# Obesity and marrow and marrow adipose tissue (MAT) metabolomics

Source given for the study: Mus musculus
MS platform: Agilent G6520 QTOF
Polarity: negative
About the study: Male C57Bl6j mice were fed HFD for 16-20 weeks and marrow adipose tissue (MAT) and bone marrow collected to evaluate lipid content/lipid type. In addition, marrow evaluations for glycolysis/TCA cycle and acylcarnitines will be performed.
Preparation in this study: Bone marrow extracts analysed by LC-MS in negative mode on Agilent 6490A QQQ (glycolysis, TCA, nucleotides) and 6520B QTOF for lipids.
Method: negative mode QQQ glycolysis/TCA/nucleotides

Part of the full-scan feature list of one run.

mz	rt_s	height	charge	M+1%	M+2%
276.935	628	8.1e2	-	-	-
488.275	629	1.2e3	-	-	-
543.290	629	9.3e2	-	-	-
444.236	630	9.1e2	-	-	-
171.138	630	8.8e2	-	-	-
463.268	630	8.3e2	-	-	-
372.138	631	1.3e3	-	-	-
318.065	631	1.0e3	-	-	-
473.263	631	9.0e2	-	-	-
421.226	631	8.4e2	-	-	-
332.920	632	1.0e3	-	-	-
458.221	632	8.1e2	-	-	-
176.984	632	8.0e2	-	-	-
445.230	634	8.4e2	-	-	-
250.051	635	1.2e3	-	-	-
502.259	635	1.2e3	-	-	-
474.243	635	8.5e2	-	-	-
290.073	636	1.0e3	-	-	-
280.987	636	7.9e2	-	-	-
297.030	638	9.8e2	-	-	-
328.021	639	8.3e2	-	-	-
348.095	639	7.7e2	-	-	-
330.090	640	9.0e2	-	-	-
624.326	640	9.0e2	-	-	-
471.263	640	8.3e2	-	-	-
484.244	640	7.8e2	-	-	-
488.269	641	1.2e3	-	-	-
259.927	641	8.9e2	-	-	-
358.163	641	8.7e2	-	-	-
270.902	643	8.2e2	-	-	-
346.096	644	1.3e3	-	-	-
194.908	644	1.0e3	-	-	-
330.086	644	9.1e2	-	-	-
291.100	644	8.3e2	-	-	-
330.977	645	1.3e3	-	-	-
431.182	645	1.0e3	-	-	-
281.251	645	9.6e2	-	-	-
318.068	645	9.3e2	-	-	-
531.288	646	9.0e2	-	-	-
340.040	646	8.4e2	-	-	-
472.250	647	1.6e3	1	45	51
372.138	647	1.1e3	-	-	-
325.189	647	8.8e2	-	-	-
500.259	647	8.6e2	-	-	-
697.354	648	9.0e2	-	-	-
543.290	648	7.8e2	-	-	-
250.048	649	1.4e3	-	-	-
489.275	650	1.5e3	-	-	-
211.934	650	1.4e3	-	-	-
471.255	650	7.8e2	-	-	-
517.277	651	1.3e3	-	-	-
297.034	651	1.1e3	-	-	-
446.238	651	9.0e2	-	-	-
516.276	651	8.0e2	-	-	-
374.145	651	7.5e2	-	-	-
194.911	653	1.1e3	-	-	-
474.239	653	9.5e2	-	-	-
275.054	653	9.1e2	-	-	-
250.044	655	1.6e3	-	-	-
343.107	655	1.0e3	-	-	-
317.096	656	1.9e3	-	-	-
488.272	656	1.3e3	-	-	-
356.998	657	1.5e3	-	-	-
332.923	657	9.2e2	-	-	-
333.110	657	8.6e2	-	-	-
180.993	657	8.1e2	-	-	-
514.274	657	7.7e2	-	-	-
431.177	658	1.1e3	-	-	-
234.999	658	8.8e2	-	-	-
463.271	658	8.7e2	-	-	-
488.280	659	1.3e3	-	-	-
119.021	659	1.2e3	-	-	-
255.825	659	9.0e2	-	-	-
391.121	659	9.0e2	-	-	-
358.160	659	9.0e2	-	-	-
275.106	660	7.8e2	-	-	-
502.258	661	1.3e3	-	-	-
360.144	661	1.2e3	-	-	-
545.296	661	8.3e2	-	-	-
337.899	661	8.0e2	-	-	-
297.030	662	1.2e3	-	-	-
367.067	662	1.1e3	-	-	-
486.254	663	1.6e3	-	-	-
472.251	663	1.5e3	-	-	-
527.281	664	1.2e3	-	-	-
276.935	664	9.8e2	-	-	-
313.912	664	9.4e2	-	-	-
396.867	664	9.2e2	-	-	-
530.296	664	8.2e2	-	-	-
332.918	666	1.0e3	-	-	-
343.110	666	9.7e2	-	-	-
474.241	666	9.0e2	-	-	-
275.108	667	1.0e3	-	-	-
415.182	667	9.7e2	-	-	-
402.147	667	9.5e2	-	-	-
661.374	667	7.7e2	-	-	-
304.067	669	1.7e3	-	-	-
513.297	669	1.5e3	-	-	-
128.036	669	9.2e2	-	-	-
346.099	670	1.1e3	-	-	-
444.242	670	1.0e3	-	-	-
285.102	671	1.1e3	-	-	-
195.037	671	1.1e3	-	-	-
431.183	671	9.8e2	-	-	-
337.904	671	9.4e2	-	-	-
306.064	671	8.3e2	-	-	-
275.104	671	8.0e2	-	-	-
136.892	672	1.3e3	-	-	-
471.254	672	9.9e2	-	-	-
516.282	672	8.0e2	-	-	-
259.924	673	1.1e3	-	-	-
472.246	674	1.4e3	-	-	-
252.979	674	9.3e2	-	-	-
291.102	675	9.4e2	-	-	-
319.094	675	9.1e2	-	-	-
358.160	676	8.4e2	-	-	-
374.144	676	9.3e2	-	-	-
343.104	676	9.2e2	-	-	-
463.265	676	8.2e2	-	-	-
198.957	677	1.3e3	-	-	-
463.269	677	1.1e3	-	-	-
281.251	677	1.1e3	-	-	-
531.289	677	1.0e3	-	-	-
270.902	678	8.0e2	-	-	-
253.013	679	1.3e3	-	-	-
530.303	679	9.8e2	-	-	-
116.966	681	9.3e2	-	-	-
358.158	681	8.7e2	-	-	-
500.257	681	8.2e2	-	-	-
663.354	682	9.9e2	-	-	-
517.282	683	1.2e3	-	-	-
318.068	683	1.2e3	-	-	-
365.890	683	8.8e2	-	-	-
333.114	683	8.4e2	-	-	-
250.041	684	1.5e3	-	-	-
543.285	684	8.5e2	-	-	-
153.870	684	7.7e2	-	-	-
227.204	685	1.1e3	-	-	-
311.171	685	8.7e2	-	-	-
460.232	685	8.1e2	-	-	-
317.096	686	1.6e3	-	-	-
372.138	686	1.2e3	-	-	-
326.025	688	1.7e3	-	-	-
502.264	688	1.5e3	-	-	-
374.149	688	8.9e2	-	-	-
473.260	689	1.1e3	-	-	-
297.031	689	1.0e3	-	-	-
285.102	690	1.3e3	-	-	-
177.039	690	1.1e3	-	-	-
198.955	690	9.3e2	-	-	-
545.284	690	8.9e2	-	-	-
253.015	691	1.4e3	-	-	-
136.889	691	1.0e3	-	-	-
431.183	691	8.5e2	-	-	-
171.140	691	8.0e2	-	-	-
663.353	692	9.7e2	-	-	-
253.014	695	1.2e3	-	-	-
390.132	696	1.2e3	-	-	-
270.908	696	1.1e3	-	-	-
458.223	696	9.0e2	-	-	-
333.109	696	7.6e2	-	-	-
235.925	697	9.4e2	-	-	-
415.180	697	9.0e2	-	-	-
128.034	698	8.8e2	-	-	-
445.226	698	8.2e2	-	-	-
331.105	699	1.8e3	-	-	-
530.304	699	9.3e2	-	-	-
290.076	699	8.8e2	-	-	-
340.038	700	8.3e2	-	-	-
284.273	701	1.4e3	-	-	-
208.073	701	1.2e3	-	-	-
195.037	701	1.2e3	-	-	-
259.923	701	1.0e3	-	-	-
444.238	701	1.0e3	-	-	-
198.957	701	8.9e2	-	-	-
421.224	701	8.5e2	-	-	-
431.184	701	8.5e2	-	-	-
373.134	701	7.8e2	-	-	-
304.065	702	1.9e3	-	-	-
462.271	702	8.6e2	-	-	-
380.980	703	1.1e3	-	-	-
504.274	703	7.9e2	-	-	-
230.991	704	1.1e3	-	-	-
285.098	705	1.2e3	-	-	-
317.101	705	1.2e3	-	-	-
116.966	705	1.0e3	-	-	-
474.239	705	8.3e2	-	-	-
513.297	707	1.3e3	-	-	-
463.267	707	1.1e3	-	-	-
529.289	708	1.8e3	-	-	-
136.937	708	8.8e2	-	-	-
257.928	709	1.3e3	-	-	-
415.182	709	1.0e3	-	-	-
235.927	710	8.5e2	-	-	-
157.124	710	8.0e2	-	-	-
194.909	711	1.6e3	-	-	-
313.911	711	1.1e3	-	-	-
275.057	711	8.9e2	-	-	-
391.125	711	8.8e2	-	-	-
360.143	711	8.4e2	-	-	-
